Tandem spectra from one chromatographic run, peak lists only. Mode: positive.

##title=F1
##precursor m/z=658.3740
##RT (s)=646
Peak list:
m=264.842 h=71
m=283.000 h=82
m=371.110 h=83
m=459.020 h=1000
m=460.006 h=149
m=622.369 h=241
m=623.452 h=122
m=640.370 h=169
m=641.040 h=184
m=641.353 h=209

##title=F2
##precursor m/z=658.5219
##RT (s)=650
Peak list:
m=353.035 h=127
m=459.061 h=1000
m=460.078 h=363
m=577.283 h=131
m=577.999 h=138
m=622.347 h=174
m=639.402 h=179
m=640.218 h=156
m=641.327 h=933
m=642.310 h=416

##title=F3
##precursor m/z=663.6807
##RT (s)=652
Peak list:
m=481.035 h=373
m=551.165 h=498
m=562.121 h=435
m=563.352 h=426
m=580.196 h=441
m=582.054 h=701
m=607.157 h=797
m=645.341 h=1000
m=646.248 h=422
m=647.310 h=364

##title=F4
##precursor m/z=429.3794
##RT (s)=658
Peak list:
m=194.928 h=1000
m=242.928 h=515
m=324.129 h=766
m=325.397 h=504
m=339.035 h=675
m=368.116 h=536
m=369.085 h=539
m=395.148 h=509
m=409.027 h=535
m=410.057 h=588

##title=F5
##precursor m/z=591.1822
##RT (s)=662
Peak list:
m=429.121 h=1000
m=430.119 h=188
m=509.159 h=107
m=531.246 h=53
m=589.280 h=49

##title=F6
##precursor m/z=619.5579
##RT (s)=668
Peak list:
m=499.227 h=1000
m=500.209 h=287
m=501.156 h=40
m=539.242 h=104

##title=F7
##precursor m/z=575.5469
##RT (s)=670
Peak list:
m=346.147 h=67
m=455.150 h=1000
m=456.121 h=312
m=494.084 h=102
m=495.139 h=587
m=496.153 h=198
m=513.043 h=65
m=556.930 h=68
m=558.457 h=71
m=559.370 h=83

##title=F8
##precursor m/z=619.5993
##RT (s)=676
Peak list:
m=499.224 h=1000
m=500.259 h=226
m=539.206 h=117

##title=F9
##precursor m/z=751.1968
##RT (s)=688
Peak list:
m=493.070 h=98
m=494.055 h=48
m=631.376 h=162
m=632.379 h=42
m=749.463 h=1000

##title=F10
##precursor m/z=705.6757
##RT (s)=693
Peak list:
m=449.037 h=798
m=450.041 h=153
m=531.238 h=85
m=532.170 h=59
m=559.226 h=76
m=560.163 h=66
m=703.443 h=1000

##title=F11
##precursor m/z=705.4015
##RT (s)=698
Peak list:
m=313.125 h=353
m=405.008 h=75
m=449.004 h=648
m=450.018 h=109
m=531.149 h=65
m=559.232 h=86
m=560.276 h=63
m=703.403 h=1000
m=705.397 h=394

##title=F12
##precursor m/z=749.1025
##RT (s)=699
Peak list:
m=449.031 h=134
m=493.081 h=913
m=494.100 h=220
m=510.050 h=329
m=511.063 h=101
m=547.151 h=63
m=631.314 h=75
m=661.446 h=56
m=729.439 h=50
m=747.453 h=1000

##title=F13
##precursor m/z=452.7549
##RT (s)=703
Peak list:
m=184.134 h=53
m=310.228 h=98
m=312.222 h=1000
m=313.223 h=238
m=435.133 h=236

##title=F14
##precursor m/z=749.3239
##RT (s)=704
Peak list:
m=448.994 h=94
m=493.076 h=1000
m=494.082 h=215
m=510.062 h=48
m=547.133 h=50
m=631.306 h=62
m=661.314 h=73
m=730.458 h=45
m=747.477 h=664

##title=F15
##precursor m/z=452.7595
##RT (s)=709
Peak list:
m=172.121 h=64
m=184.062 h=61
m=310.207 h=106
m=312.212 h=1000
m=313.247 h=212
m=435.151 h=179

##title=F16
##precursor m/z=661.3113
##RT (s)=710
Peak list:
m=360.954 h=45
m=404.988 h=653
m=405.953 h=144
m=459.065 h=134
m=460.058 h=61
m=543.185 h=177
m=659.357 h=1000

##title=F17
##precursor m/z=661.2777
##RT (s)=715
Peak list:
m=404.998 h=575
m=405.935 h=120
m=459.104 h=90
m=515.123 h=67
m=543.231 h=219
m=544.199 h=89
m=642.300 h=125
m=643.250 h=143
m=644.258 h=75
m=659.306 h=1000

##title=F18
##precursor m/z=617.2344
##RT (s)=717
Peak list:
m=360.951 h=390
m=414.991 h=195
m=416.055 h=76
m=499.244 h=92
m=535.016 h=345
m=536.109 h=83
m=597.573 h=89
m=599.250 h=92
m=601.210 h=237
m=615.297 h=1000

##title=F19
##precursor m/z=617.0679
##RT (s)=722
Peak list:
m=332.903 h=158
m=360.977 h=342
m=472.042 h=259
m=499.269 h=611
m=501.201 h=147
m=535.058 h=486
m=597.284 h=233
m=599.253 h=165
m=601.211 h=382
m=615.284 h=1000

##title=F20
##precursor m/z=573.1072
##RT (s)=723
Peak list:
m=316.991 h=357
m=489.034 h=1000
m=490.104 h=846
m=490.748 h=243
m=491.108 h=671
m=491.953 h=300
m=554.151 h=240
m=555.318 h=392
m=556.228 h=216
m=571.260 h=267

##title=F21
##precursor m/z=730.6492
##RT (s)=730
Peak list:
m=299.087 h=96
m=308.926 h=48
m=342.789 h=46
m=503.116 h=141
m=669.394 h=55
m=713.440 h=1000
m=714.218 h=46
m=714.471 h=142

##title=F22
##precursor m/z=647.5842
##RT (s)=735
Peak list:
m=280.848 h=521
m=350.030 h=803
m=377.106 h=560
m=391.039 h=737
m=441.125 h=860
m=565.281 h=869
m=567.000 h=600
m=569.986 h=540
m=628.353 h=788
m=630.301 h=1000

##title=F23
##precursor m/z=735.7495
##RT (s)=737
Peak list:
m=296.094 h=422
m=478.064 h=651
m=583.474 h=426
m=590.366 h=381
m=634.190 h=1000
m=655.132 h=364
m=663.281 h=417
m=716.555 h=499
m=718.314 h=510
m=719.393 h=463

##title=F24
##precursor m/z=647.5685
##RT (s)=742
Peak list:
m=314.978 h=589
m=349.978 h=729
m=412.242 h=521
m=441.019 h=784
m=443.102 h=573
m=527.138 h=491
m=547.151 h=545
m=563.937 h=498
m=565.143 h=633
m=566.989 h=1000

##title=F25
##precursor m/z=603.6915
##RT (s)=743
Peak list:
m=209.241 h=549
m=347.926 h=517
m=447.126 h=670
m=523.038 h=576
m=556.204 h=525
m=558.318 h=968
m=568.151 h=1000
m=585.350 h=687
m=586.391 h=722
m=587.159 h=573

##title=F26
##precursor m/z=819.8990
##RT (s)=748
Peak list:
m=475.087 h=63
m=619.309 h=1000
m=620.275 h=444
m=621.258 h=124
m=647.348 h=85
m=648.302 h=50
m=675.360 h=935
m=676.353 h=555
m=677.347 h=191
m=731.529 h=78

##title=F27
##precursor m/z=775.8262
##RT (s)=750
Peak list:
m=531.216 h=92
m=575.238 h=1000
m=576.266 h=388
m=577.246 h=69
m=587.298 h=78
m=603.266 h=132
m=631.352 h=954
m=632.352 h=407
m=633.325 h=70
m=687.405 h=78

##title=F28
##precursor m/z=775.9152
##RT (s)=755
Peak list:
m=531.191 h=62
m=549.137 h=45
m=575.253 h=1000
m=576.216 h=333
m=577.207 h=90
m=587.289 h=83
m=603.274 h=41
m=631.344 h=816
m=632.279 h=379
m=633.286 h=97

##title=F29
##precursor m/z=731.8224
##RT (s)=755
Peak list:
m=387.045 h=61
m=487.115 h=64
m=531.178 h=886
m=532.222 h=253
m=543.242 h=44
m=559.267 h=76
m=587.283 h=1000
m=588.269 h=311
m=589.267 h=61
m=643.323 h=56

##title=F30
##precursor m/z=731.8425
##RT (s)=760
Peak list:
m=386.987 h=63
m=448.989 h=97
m=487.118 h=63
m=503.103 h=72
m=531.176 h=909
m=532.167 h=305
m=559.295 h=44
m=587.275 h=1000
m=588.224 h=300
m=589.233 h=66

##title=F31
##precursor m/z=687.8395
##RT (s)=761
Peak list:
m=342.961 h=63
m=443.009 h=57
m=487.124 h=851
m=488.113 h=248
m=489.173 h=51
m=499.106 h=73
m=515.134 h=65
m=517.203 h=50
m=543.193 h=1000
m=544.198 h=234

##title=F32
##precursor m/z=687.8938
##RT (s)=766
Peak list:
m=405.001 h=225
m=443.012 h=60
m=459.050 h=122
m=487.106 h=788
m=488.118 h=179
m=515.158 h=59
m=543.194 h=1000
m=544.235 h=177
m=571.258 h=209
m=572.216 h=61

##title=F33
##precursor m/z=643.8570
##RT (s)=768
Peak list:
m=361.054 h=131
m=399.005 h=122
m=443.091 h=873
m=444.025 h=132
m=473.096 h=66
m=499.185 h=1000
m=500.129 h=304
m=606.220 h=95
m=624.268 h=527
m=625.170 h=155

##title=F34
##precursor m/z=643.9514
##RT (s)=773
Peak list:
m=360.972 h=1000
m=415.029 h=286
m=443.051 h=506
m=445.093 h=104
m=499.085 h=538
m=527.224 h=332
m=597.083 h=102
m=601.263 h=112
m=624.293 h=187
m=626.240 h=111

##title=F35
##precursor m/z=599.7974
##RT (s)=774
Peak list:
m=290.986 h=195
m=311.243 h=312
m=316.974 h=1000
m=370.988 h=277
m=399.060 h=643
m=455.063 h=439
m=456.187 h=210
m=483.095 h=215
m=553.326 h=137
m=581.203 h=229

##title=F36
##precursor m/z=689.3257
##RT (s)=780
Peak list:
m=360.998 h=100
m=405.039 h=611
m=406.050 h=175
m=487.080 h=90
m=515.086 h=122
m=543.174 h=149
m=544.113 h=117
m=644.326 h=94
m=687.373 h=1000
m=687.532 h=171

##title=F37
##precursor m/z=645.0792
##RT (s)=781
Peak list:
m=284.132 h=124
m=285.143 h=132
m=361.013 h=347
m=441.136 h=121
m=442.982 h=228
m=499.049 h=156
m=501.220 h=106
m=563.042 h=299
m=625.317 h=131
m=643.371 h=1000

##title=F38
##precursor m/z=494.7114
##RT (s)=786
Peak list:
m=170.990 h=66
m=180.928 h=186
m=255.147 h=62
m=270.177 h=1000
m=271.231 h=360
m=348.991 h=61
m=451.057 h=130
m=460.274 h=89
m=477.157 h=236
m=478.554 h=99

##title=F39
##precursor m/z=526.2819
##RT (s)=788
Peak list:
m=228.116 h=95
m=270.154 h=1000
m=282.105 h=104
m=283.137 h=245
m=300.121 h=116
m=301.134 h=91
m=462.660 h=98
m=507.185 h=232
m=508.244 h=341
m=509.175 h=134

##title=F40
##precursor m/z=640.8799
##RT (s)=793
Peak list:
m=283.154 h=1000
m=284.043 h=225
m=499.118 h=120
m=556.945 h=155
m=557.243 h=130
m=573.433 h=98
m=582.811 h=101
m=621.147 h=91
m=623.162 h=125
m=624.373 h=92

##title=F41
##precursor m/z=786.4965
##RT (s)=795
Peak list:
m=270.928 h=673
m=530.272 h=598
m=651.180 h=719
m=660.303 h=757
m=690.868 h=627
m=704.362 h=1000
m=719.939 h=613
m=721.304 h=583
m=737.495 h=644
m=766.548 h=597

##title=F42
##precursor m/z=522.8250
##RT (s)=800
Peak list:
m=270.173 h=745
m=271.171 h=183
m=298.220 h=1000
m=299.174 h=153

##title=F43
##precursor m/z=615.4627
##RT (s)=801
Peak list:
m=312.928 h=349
m=320.170 h=325
m=330.959 h=1000
m=360.144 h=242
m=414.871 h=283
m=487.259 h=538
m=533.053 h=280
m=557.103 h=206
m=596.383 h=312
m=598.720 h=204

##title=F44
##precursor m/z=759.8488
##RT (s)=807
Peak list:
m=386.987 h=93
m=531.173 h=223
m=559.221 h=928
m=560.263 h=340
m=561.225 h=76
m=587.279 h=1000
m=588.288 h=475
m=589.312 h=93
m=615.382 h=252
m=616.301 h=109

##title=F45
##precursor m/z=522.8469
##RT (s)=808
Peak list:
m=231.865 h=139
m=270.233 h=865
m=271.202 h=595
m=296.226 h=143
m=298.236 h=1000
m=299.060 h=206
m=299.211 h=196
m=492.991 h=240
m=506.126 h=192
m=507.205 h=207

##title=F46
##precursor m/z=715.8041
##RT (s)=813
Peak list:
m=487.137 h=817
m=488.187 h=63
m=489.187 h=50
m=515.156 h=773
m=516.152 h=243
m=517.115 h=59
m=543.219 h=1000
m=544.197 h=253
m=571.237 h=834
m=572.240 h=218

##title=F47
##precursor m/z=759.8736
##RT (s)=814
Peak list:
m=451.898 h=81
m=487.102 h=112
m=531.189 h=609
m=532.169 h=174
m=533.144 h=75
m=559.156 h=582
m=587.252 h=645
m=588.269 h=141
m=615.348 h=1000
m=616.324 h=269

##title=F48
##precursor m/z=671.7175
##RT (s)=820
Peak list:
m=443.040 h=672
m=444.025 h=142
m=471.156 h=566
m=472.166 h=226
m=483.079 h=77
m=499.132 h=712
m=500.124 h=108
m=501.139 h=65
m=527.227 h=1000
m=528.226 h=196

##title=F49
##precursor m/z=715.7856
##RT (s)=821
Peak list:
m=459.065 h=225
m=460.984 h=219
m=487.046 h=407
m=488.091 h=236
m=515.106 h=752
m=543.221 h=343
m=544.262 h=250
m=571.253 h=1000
m=599.567 h=180
m=600.474 h=186

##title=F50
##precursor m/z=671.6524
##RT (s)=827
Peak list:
m=335.003 h=168
m=391.170 h=143
m=471.099 h=170
m=499.108 h=202
m=543.193 h=122
m=556.229 h=88
m=625.237 h=1000
m=626.087 h=195
m=626.325 h=291
m=627.217 h=128

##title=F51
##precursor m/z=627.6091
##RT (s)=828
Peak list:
m=254.943 h=533
m=399.025 h=953
m=426.938 h=591
m=455.147 h=559
m=476.962 h=898
m=529.202 h=794
m=564.210 h=647
m=582.240 h=625
m=608.149 h=571
m=610.623 h=1000

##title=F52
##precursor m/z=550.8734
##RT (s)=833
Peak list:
m=204.959 h=114
m=227.032 h=85
m=296.325 h=251
m=298.245 h=1000
m=299.185 h=230
m=466.898 h=84
m=511.274 h=109
m=531.304 h=93
m=532.450 h=99
m=535.317 h=360

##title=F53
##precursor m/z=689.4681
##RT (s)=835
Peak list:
m=367.116 h=141
m=406.959 h=179
m=490.241 h=186
m=536.057 h=180
m=576.242 h=173
m=588.587 h=173
m=607.165 h=313
m=607.310 h=166
m=617.053 h=141
m=687.503 h=1000

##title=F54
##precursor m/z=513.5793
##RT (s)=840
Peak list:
m=250.979 h=570
m=302.991 h=662
m=326.857 h=521
m=425.459 h=471
m=426.829 h=826
m=431.773 h=420
m=465.992 h=418
m=467.220 h=780
m=494.060 h=291
m=496.070 h=1000

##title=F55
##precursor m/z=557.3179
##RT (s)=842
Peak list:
m=272.928 h=508
m=327.021 h=611
m=339.741 h=547
m=372.020 h=545
m=444.241 h=842
m=445.053 h=647
m=469.085 h=1000
m=510.303 h=550
m=555.108 h=822
m=555.254 h=698

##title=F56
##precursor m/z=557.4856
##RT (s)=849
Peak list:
m=238.990 h=711
m=262.116 h=473
m=299.216 h=298
m=312.116 h=522
m=336.865 h=457
m=370.981 h=1000
m=445.303 h=413
m=455.865 h=318
m=539.352 h=690
m=541.119 h=320

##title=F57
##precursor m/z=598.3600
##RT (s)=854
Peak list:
m=328.929 h=698
m=476.085 h=1000
m=514.973 h=633
m=516.022 h=470
m=516.991 h=489
m=517.400 h=558
m=521.272 h=464
m=579.333 h=653
m=580.307 h=510
m=581.409 h=691

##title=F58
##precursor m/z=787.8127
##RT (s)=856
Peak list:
m=543.213 h=65
m=544.209 h=60
m=559.150 h=85
m=561.065 h=66
m=562.115 h=50
m=587.261 h=1000
m=588.234 h=523
m=589.200 h=54
m=615.337 h=79

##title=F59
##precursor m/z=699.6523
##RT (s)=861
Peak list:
m=385.123 h=183
m=499.131 h=1000
m=500.179 h=203
m=501.161 h=432
m=502.233 h=172
m=519.150 h=312
m=520.029 h=56
m=653.325 h=177
m=654.322 h=92

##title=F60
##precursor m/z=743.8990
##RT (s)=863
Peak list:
m=515.193 h=77
m=517.326 h=52
m=543.214 h=1000
m=544.208 h=329
m=545.231 h=58
m=571.287 h=74
m=599.249 h=81
m=663.346 h=51
m=675.368 h=55
m=676.293 h=59

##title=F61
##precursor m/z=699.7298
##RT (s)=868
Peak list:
m=455.100 h=52
m=471.104 h=112
m=473.179 h=56
m=499.162 h=1000
m=500.100 h=257
m=501.204 h=88
m=519.201 h=48
m=527.102 h=69
m=555.281 h=86
m=655.383 h=47

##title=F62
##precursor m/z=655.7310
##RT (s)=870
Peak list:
m=410.982 h=42
m=428.955 h=107
m=455.135 h=1000
m=456.101 h=245
m=457.030 h=42
m=473.115 h=89
m=483.126 h=92

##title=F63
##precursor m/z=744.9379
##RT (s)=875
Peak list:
m=607.252 h=183
m=608.281 h=83
m=663.391 h=1000
m=664.318 h=508
m=665.242 h=90

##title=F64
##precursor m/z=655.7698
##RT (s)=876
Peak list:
m=198.970 h=224
m=375.066 h=174
m=384.022 h=288
m=427.027 h=161
m=455.078 h=1000
m=456.127 h=165
m=467.241 h=181
m=483.129 h=172
m=511.150 h=177
m=534.200 h=384

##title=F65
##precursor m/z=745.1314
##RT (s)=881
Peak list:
m=313.022 h=47
m=607.211 h=59
m=608.197 h=79
m=663.345 h=441
m=664.328 h=1000
m=665.322 h=188

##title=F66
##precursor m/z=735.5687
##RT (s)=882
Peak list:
m=532.591 h=68
m=534.109 h=60
m=595.272 h=75
m=653.237 h=67
m=653.445 h=126
m=653.930 h=87
m=654.408 h=1000
m=655.331 h=390
m=716.335 h=77
m=733.697 h=63

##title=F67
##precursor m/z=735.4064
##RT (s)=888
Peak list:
m=525.147 h=114
m=534.139 h=110
m=565.084 h=94
m=597.178 h=135
m=615.239 h=81
m=654.258 h=1000
m=654.489 h=232
m=655.374 h=357
m=687.679 h=213
m=733.650 h=80

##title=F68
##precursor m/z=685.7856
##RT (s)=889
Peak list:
m=269.959 h=595
m=405.022 h=1000
m=441.147 h=803
m=456.991 h=802
m=463.084 h=723
m=503.919 h=583
m=545.366 h=753
m=621.428 h=666
m=626.461 h=958
m=667.187 h=593

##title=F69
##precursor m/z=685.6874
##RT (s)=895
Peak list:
m=270.962 h=663
m=314.710 h=713
m=370.946 h=706
m=371.093 h=713
m=429.147 h=515
m=475.081 h=1000
m=513.368 h=794
m=513.623 h=551
m=651.366 h=533
m=667.554 h=670

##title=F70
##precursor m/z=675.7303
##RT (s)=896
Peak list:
m=282.991 h=130
m=447.209 h=129
m=541.151 h=150
m=541.463 h=219
m=555.334 h=1000
m=556.273 h=278
m=595.559 h=252
m=613.313 h=174
m=647.428 h=177
m=657.276 h=133

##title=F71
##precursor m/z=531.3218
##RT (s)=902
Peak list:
m=369.097 h=834
m=370.122 h=138
m=448.291 h=41
m=449.044 h=1000
m=450.001 h=227
m=451.044 h=44
m=529.233 h=59

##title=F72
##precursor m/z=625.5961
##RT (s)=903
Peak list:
m=295.114 h=280
m=316.981 h=156
m=358.804 h=98
m=425.080 h=1000
m=434.210 h=165
m=453.173 h=83
m=454.236 h=85
m=483.209 h=134
m=511.399 h=96
m=589.397 h=89

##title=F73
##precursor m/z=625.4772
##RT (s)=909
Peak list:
m=283.178 h=267
m=360.741 h=294
m=383.086 h=274
m=425.212 h=361
m=428.210 h=428
m=513.334 h=333
m=547.253 h=451
m=588.521 h=236
m=609.313 h=450
m=623.427 h=1000

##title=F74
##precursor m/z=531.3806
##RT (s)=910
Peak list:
m=369.121 h=964
m=370.120 h=236
m=448.487 h=45
m=449.038 h=1000
m=449.994 h=205
m=451.051 h=58
m=529.215 h=46

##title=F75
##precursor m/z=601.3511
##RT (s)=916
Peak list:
m=228.147 h=527
m=348.990 h=333
m=390.210 h=464
m=430.428 h=315
m=438.397 h=352
m=543.241 h=487
m=583.053 h=791
m=583.407 h=707
m=585.516 h=422
m=599.314 h=1000

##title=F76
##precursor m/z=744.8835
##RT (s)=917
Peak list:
m=438.147 h=576
m=486.898 h=665
m=491.084 h=602
m=517.153 h=578
m=607.247 h=868
m=664.099 h=574
m=664.438 h=736
m=699.272 h=677
m=705.710 h=1000
m=710.337 h=663

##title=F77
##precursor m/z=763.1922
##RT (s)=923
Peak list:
m=413.060 h=342
m=530.252 h=1000
m=531.165 h=249
m=547.209 h=314
m=548.194 h=651
m=643.609 h=228
m=682.132 h=587
m=682.400 h=550
m=683.267 h=273
m=761.106 h=297

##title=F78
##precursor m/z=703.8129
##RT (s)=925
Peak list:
m=388.951 h=732
m=419.023 h=890
m=419.845 h=917
m=569.314 h=1000
m=570.491 h=460
m=613.616 h=515
m=616.366 h=508
m=660.272 h=462
m=676.379 h=646
m=685.484 h=787

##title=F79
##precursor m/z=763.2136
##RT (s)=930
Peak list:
m=485.209 h=121
m=515.116 h=133
m=530.304 h=538
m=642.428 h=157
m=643.462 h=1000
m=644.438 h=345
m=680.991 h=135
m=681.674 h=113
m=682.119 h=306
m=702.272 h=213

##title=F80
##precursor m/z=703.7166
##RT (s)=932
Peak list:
m=290.803 h=534
m=309.147 h=215
m=397.026 h=173
m=418.835 h=137
m=502.963 h=1000
m=584.272 h=217
m=641.772 h=196
m=657.428 h=138
m=685.428 h=158
m=701.616 h=321

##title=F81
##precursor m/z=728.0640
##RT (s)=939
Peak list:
m=499.167 h=453
m=527.112 h=493
m=528.241 h=212
m=561.238 h=192
m=568.209 h=133
m=619.371 h=225
m=681.461 h=1000
m=682.349 h=554
m=683.368 h=133
m=714.149 h=200

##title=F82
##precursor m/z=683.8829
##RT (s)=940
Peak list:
m=455.053 h=750
m=457.199 h=260
m=483.155 h=1000
m=513.772 h=331
m=583.368 h=428
m=583.868 h=249
m=597.293 h=314
m=632.241 h=351
m=639.616 h=264
m=664.273 h=263

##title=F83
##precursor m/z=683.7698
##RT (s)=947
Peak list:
m=200.959 h=750
m=322.054 h=752
m=388.867 h=769
m=407.991 h=787
m=447.948 h=719
m=483.193 h=739
m=496.147 h=1000
m=503.270 h=734
m=545.147 h=989
m=632.648 h=774

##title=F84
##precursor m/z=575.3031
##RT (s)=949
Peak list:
m=413.140 h=1000
m=414.118 h=321
m=492.505 h=52
m=493.060 h=258

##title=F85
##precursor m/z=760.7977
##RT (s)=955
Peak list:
m=446.991 h=138
m=487.209 h=129
m=560.981 h=171
m=680.880 h=153
m=681.407 h=1000
m=682.146 h=392
m=683.327 h=152
m=726.585 h=139
m=736.772 h=124
m=744.335 h=105

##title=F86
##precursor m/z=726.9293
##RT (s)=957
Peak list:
m=271.959 h=149
m=396.804 h=217
m=527.135 h=142
m=531.273 h=141
m=559.143 h=193
m=589.116 h=167
m=607.273 h=319
m=681.340 h=1000
m=682.297 h=236
m=709.366 h=119

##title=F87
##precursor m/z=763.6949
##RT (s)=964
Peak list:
m=297.240 h=558
m=311.116 h=479
m=410.053 h=303
m=588.679 h=1000
m=670.304 h=528
m=681.334 h=357
m=683.368 h=873
m=684.274 h=348
m=684.834 h=389
m=737.178 h=544

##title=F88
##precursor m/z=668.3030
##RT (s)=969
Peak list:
m=586.353 h=845
m=587.304 h=1000
m=588.287 h=198

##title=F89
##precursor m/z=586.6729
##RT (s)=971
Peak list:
m=474.147 h=726
m=475.136 h=261
m=476.200 h=66
m=530.260 h=1000
m=531.258 h=320

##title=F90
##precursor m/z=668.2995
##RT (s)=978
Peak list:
m=434.960 h=191
m=527.054 h=108
m=586.252 h=567
m=586.424 h=200
m=587.246 h=1000
m=587.384 h=378
m=588.370 h=413
m=589.178 h=138
m=611.366 h=178
m=641.305 h=122

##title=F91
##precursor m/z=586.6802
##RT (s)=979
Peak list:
m=290.959 h=169
m=473.998 h=260
m=474.181 h=295
m=475.169 h=414
m=505.479 h=124
m=530.120 h=1000
m=531.221 h=131
m=531.772 h=185
m=532.366 h=132
m=585.169 h=133

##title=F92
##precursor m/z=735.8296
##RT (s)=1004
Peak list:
m=615.360 h=1000
m=616.349 h=422
m=617.352 h=81

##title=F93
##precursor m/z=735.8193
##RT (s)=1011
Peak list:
m=615.383 h=1000
m=616.341 h=379
m=617.341 h=113

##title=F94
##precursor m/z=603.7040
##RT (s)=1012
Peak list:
m=238.919 h=44
m=458.026 h=62
m=483.186 h=1000
m=484.137 h=201
m=500.304 h=40
m=516.112 h=59
m=523.175 h=253
m=524.405 h=42

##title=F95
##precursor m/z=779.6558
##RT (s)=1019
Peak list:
m=659.426 h=1000
m=660.400 h=542
m=661.398 h=136

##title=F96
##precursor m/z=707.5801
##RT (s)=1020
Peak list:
m=566.523 h=86
m=571.292 h=1000
m=572.251 h=202
m=587.336 h=83
m=607.228 h=87
m=624.236 h=61
m=626.330 h=121
m=627.340 h=93
m=628.414 h=101
m=663.306 h=148

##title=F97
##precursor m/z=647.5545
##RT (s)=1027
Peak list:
m=527.235 h=1000
m=528.272 h=344
m=529.277 h=50
m=567.260 h=154

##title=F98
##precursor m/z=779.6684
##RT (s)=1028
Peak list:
m=659.439 h=1000
m=660.396 h=466
m=661.501 h=70

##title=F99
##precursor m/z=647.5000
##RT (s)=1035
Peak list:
m=346.084 h=330
m=390.960 h=267
m=404.053 h=232
m=444.054 h=315
m=478.522 h=248
m=527.259 h=1000
m=535.710 h=250
m=564.957 h=568
m=567.493 h=272
m=582.682 h=375

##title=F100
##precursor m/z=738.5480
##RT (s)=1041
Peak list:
m=259.125 h=306
m=276.221 h=452
m=277.135 h=143
m=300.197 h=109
m=396.142 h=111
m=558.416 h=1000
m=559.427 h=208
m=560.470 h=181
m=576.411 h=574
m=577.495 h=148

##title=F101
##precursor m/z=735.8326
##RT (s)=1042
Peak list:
m=376.217 h=280
m=538.325 h=184
m=557.182 h=138
m=599.897 h=135
m=615.300 h=1000
m=616.022 h=151
m=616.390 h=346
m=652.383 h=124
m=676.084 h=285
m=700.116 h=168

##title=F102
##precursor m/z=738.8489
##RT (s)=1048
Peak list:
m=259.093 h=387
m=276.064 h=614
m=343.303 h=123
m=558.428 h=1000
m=559.354 h=516
m=560.474 h=446
m=561.487 h=123
m=576.338 h=217
m=576.616 h=280
m=577.425 h=164

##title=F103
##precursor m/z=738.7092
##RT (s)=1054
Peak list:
m=275.951 h=347
m=277.147 h=312
m=540.272 h=289
m=558.411 h=1000
m=559.441 h=363
m=560.387 h=739
m=576.393 h=529
m=614.272 h=269
m=678.213 h=256
m=701.836 h=221

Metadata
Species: Fungi
Acquired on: amaZon X
Study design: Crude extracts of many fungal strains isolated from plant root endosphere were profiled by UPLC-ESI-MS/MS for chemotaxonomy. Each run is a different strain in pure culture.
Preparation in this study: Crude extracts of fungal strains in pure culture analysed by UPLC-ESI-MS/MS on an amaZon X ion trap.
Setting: root endosphere isolate
Material: crude extract of pure fungal culture
Method: UPLC-ESI-MS/MS, amaZon X
Study: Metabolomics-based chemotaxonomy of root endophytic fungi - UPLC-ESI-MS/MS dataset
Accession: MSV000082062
